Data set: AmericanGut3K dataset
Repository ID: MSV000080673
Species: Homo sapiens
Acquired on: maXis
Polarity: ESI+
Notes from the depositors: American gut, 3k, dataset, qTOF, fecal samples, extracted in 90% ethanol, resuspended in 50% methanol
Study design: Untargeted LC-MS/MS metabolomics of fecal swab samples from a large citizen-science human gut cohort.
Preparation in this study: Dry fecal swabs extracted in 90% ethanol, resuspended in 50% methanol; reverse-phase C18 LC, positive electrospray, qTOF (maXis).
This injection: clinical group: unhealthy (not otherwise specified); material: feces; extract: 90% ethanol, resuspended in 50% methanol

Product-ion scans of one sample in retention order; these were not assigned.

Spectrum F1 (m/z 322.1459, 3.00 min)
strong (>30%): 322.1455
medium (5-30%): 123.0418 145.0151 159.0490 168.0550 181.0635 182.0561 218.1011 227.1053 233.0698 249.1214 271.1305 277.0945 300.1341

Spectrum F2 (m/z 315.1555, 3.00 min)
strong (>30%): 315.1564
medium (5-30%): 89.0577 218.0964 233.0686 251.0769 293.1476
weak (<5%): 120.0787 133.0845 145.0159 147.0627 163.0309 191.0906 249.1185 277.0951

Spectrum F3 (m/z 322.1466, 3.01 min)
strong (>30%): 322.1474
medium (5-30%): 103.0373 146.0420 159.0481 164.0680 168.0533 181.0620 182.0793 203.0757 205.0887 274.1511 277.0959 293.1451 303.1070

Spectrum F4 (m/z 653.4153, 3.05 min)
strong (>30%): 89.0587 133.0848 177.1110 635.3842 653.4139
medium (5-30%): 87.0410 103.0365 175.0957 221.1380 265.1603 309.1885 636.3873 637.3921 650.3712

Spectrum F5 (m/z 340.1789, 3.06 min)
strong (>30%): 340.1778
weak (<5%): 89.0591 90.0608 141.0412 144.0771 189.0387 193.0419 204.1006 284.1849 317.1550 330.1928 337.6729 338.1697 338.6774

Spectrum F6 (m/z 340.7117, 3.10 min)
strong (>30%): 89.0588 133.0847 177.1111
medium (5-30%): 80.0540 90.0618 102.0662 111.0720 124.0797 146.0933 155.0992 221.1386
weak (<5%): 131.0691 168.1070 199.1244

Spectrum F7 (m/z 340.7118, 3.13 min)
strong (>30%): 89.0584 133.0844 155.0978
medium (5-30%): 80.0534 90.0634 102.0676 124.0797 131.0683 134.0902 146.0944 177.1104 190.1199 221.1330
weak (<5%): 103.0405

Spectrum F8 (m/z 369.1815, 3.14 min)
strong (>30%): 369.1818
weak (<5%): 89.0577 133.0885 139.0482 144.0754 150.1117 160.0465 173.0766 182.0579 204.0748 249.1148 254.1374 315.2049 367.1602

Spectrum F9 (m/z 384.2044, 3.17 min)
strong (>30%): 384.2045
medium (5-30%): 89.0578 144.0759
weak (<5%): 122.0643 133.0844 166.0888 177.1136 188.1024 210.1163 232.1297 287.1467 321.1201 381.7022 382.1984

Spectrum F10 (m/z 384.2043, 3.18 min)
strong (>30%): 384.2029
medium (5-30%): 89.0603 133.0835 381.7033
weak (<5%): 88.0476 161.0652 166.0894 177.1107 188.1028 210.1148 212.1251 283.8530 373.7145 382.1958

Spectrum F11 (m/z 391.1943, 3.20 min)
strong (>30%): 391.1938
medium (5-30%): 89.0578 103.0393 133.0839 144.0784 166.0880
weak (<5%): 80.0544 139.0524 195.0942 210.1150 221.1354 229.9262 257.1002 329.1925

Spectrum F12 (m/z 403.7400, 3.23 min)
strong (>30%): 89.0579 133.0845 144.0771 166.0902 188.1008 210.1171 232.1265
medium (5-30%): 177.1089 207.0541 233.0665 351.1950 384.7320 395.2224 395.7311

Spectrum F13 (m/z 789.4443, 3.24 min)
strong (>30%): 789.4476
weak (<5%): 134.0878 168.1044 375.2034 404.0785 445.1357 483.1894 524.8870 558.7452 576.5021 785.4906 786.4847 787.4438 787.4933

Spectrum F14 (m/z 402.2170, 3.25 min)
strong (>30%): 89.0581 103.0379 166.0895 173.0775
medium (5-30%): 87.0421 131.0706 133.0836 151.0626 177.1162 183.0756 217.0991 222.1791 232.1302 254.1467

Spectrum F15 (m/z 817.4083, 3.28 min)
strong (>30%): 817.4031
medium (5-30%): 759.3983 760.4128 813.4704 814.4528
weak (<5%): 103.0375 177.1034 312.2783 336.1726 395.1558 445.1740 761.3774 814.5080 815.4662

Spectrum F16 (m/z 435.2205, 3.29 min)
strong (>30%): 435.2216
medium (5-30%): 89.0588 133.0842 166.0910 177.1090 243.1534 424.2295
weak (<5%): 124.0842 173.0832 189.0454 195.0928 254.1411 269.1178 432.7134

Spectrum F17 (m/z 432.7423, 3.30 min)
strong (>30%): 89.0572 103.0369 133.0840 175.0980 203.0752 210.1095 424.2222
medium (5-30%): 87.0418 173.0701 188.0946 217.0959 305.1555 393.2157 424.7288

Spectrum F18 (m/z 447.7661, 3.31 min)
strong (>30%): 89.0584 133.0856 144.0769 166.0896 177.1118 188.1015 439.2496
medium (5-30%): 199.1233 210.1158 232.1300 254.1415 265.1659 439.7512 440.2610

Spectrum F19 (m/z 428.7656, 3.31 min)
strong (>30%): 89.0584 133.0844 155.0975 177.1117
medium (5-30%): 80.0542 87.0423 102.0671 103.0379 111.0711 124.0796 146.0919 168.1057 199.1261 221.1380

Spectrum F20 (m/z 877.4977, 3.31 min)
strong (>30%): 877.4993
medium (5-30%): 873.5441
weak (<5%): 89.0585 177.1169 291.0708 311.0959 347.1692 399.1852 478.1393 622.0333 624.4402 688.2026 703.6063 874.5444

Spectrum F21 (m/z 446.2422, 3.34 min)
strong (>30%): 89.0580 103.0376 133.0859 177.1098 210.1165 232.1290 261.1349 439.2537
medium (5-30%): 147.0635 166.0901 188.1006 217.1049 436.7662 443.7187

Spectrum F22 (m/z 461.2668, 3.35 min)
strong (>30%): 89.0587 133.0847 166.0900 177.1112 188.1022
medium (5-30%): 102.0664 144.0767 199.1253 210.1156 221.1391 232.1287 254.1411 265.1697 450.2767

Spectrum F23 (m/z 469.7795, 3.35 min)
strong (>30%): 89.0587 133.0847 144.0741 166.0890 177.1134 188.1031 210.1176 221.1364 232.1294 461.2653 461.7679
medium (5-30%): 87.0429 450.2704 458.7892

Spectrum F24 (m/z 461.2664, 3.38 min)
strong (>30%): 89.0582 133.0845 144.0768 177.1121 188.1027
medium (5-30%): 103.0368 124.0818 151.0662 166.0895 173.0771 175.0925 210.1119 221.1405 232.1298

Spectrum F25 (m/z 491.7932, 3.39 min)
strong (>30%): 89.0583 133.0861 177.1123 188.1037 210.1167 254.1407 483.2794 483.7807
medium (5-30%): 144.0781 166.0924 189.0446 221.1364 232.1325 251.0813

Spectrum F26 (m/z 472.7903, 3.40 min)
strong (>30%): 89.0583 133.0845 155.0989 177.1117
medium (5-30%): 80.0541 87.0422 90.0631 102.0666 124.0787 134.0898 146.0941 199.1270 221.1373 243.1524

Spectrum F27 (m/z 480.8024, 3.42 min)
strong (>30%): 89.0583 103.0371 133.0847 177.1129 479.2435
medium (5-30%): 87.0426 102.0670 103.0734 155.0974 166.0871 210.1126 221.1369 287.1709 472.2903

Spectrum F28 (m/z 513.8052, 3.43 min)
strong (>30%): 89.0588 133.0845 177.1110 188.1030 210.1142 232.1323 505.2913 505.7926
medium (5-30%): 166.0869 189.0441 221.1393 254.1425 511.3237 512.2486

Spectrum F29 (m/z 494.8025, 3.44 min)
strong (>30%): 89.0582 133.0839 155.0986 177.1124
medium (5-30%): 80.0529 87.0429 102.0669 124.0784 134.0879 146.0909 175.0965 199.1247 221.1377 243.1502

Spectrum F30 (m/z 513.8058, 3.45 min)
strong (>30%): 89.0584 133.0854 177.1124 188.1041 210.1144 232.1295 505.2950 513.8023
medium (5-30%): 144.0766 189.0429 221.1369 503.3069 505.7994 506.2968
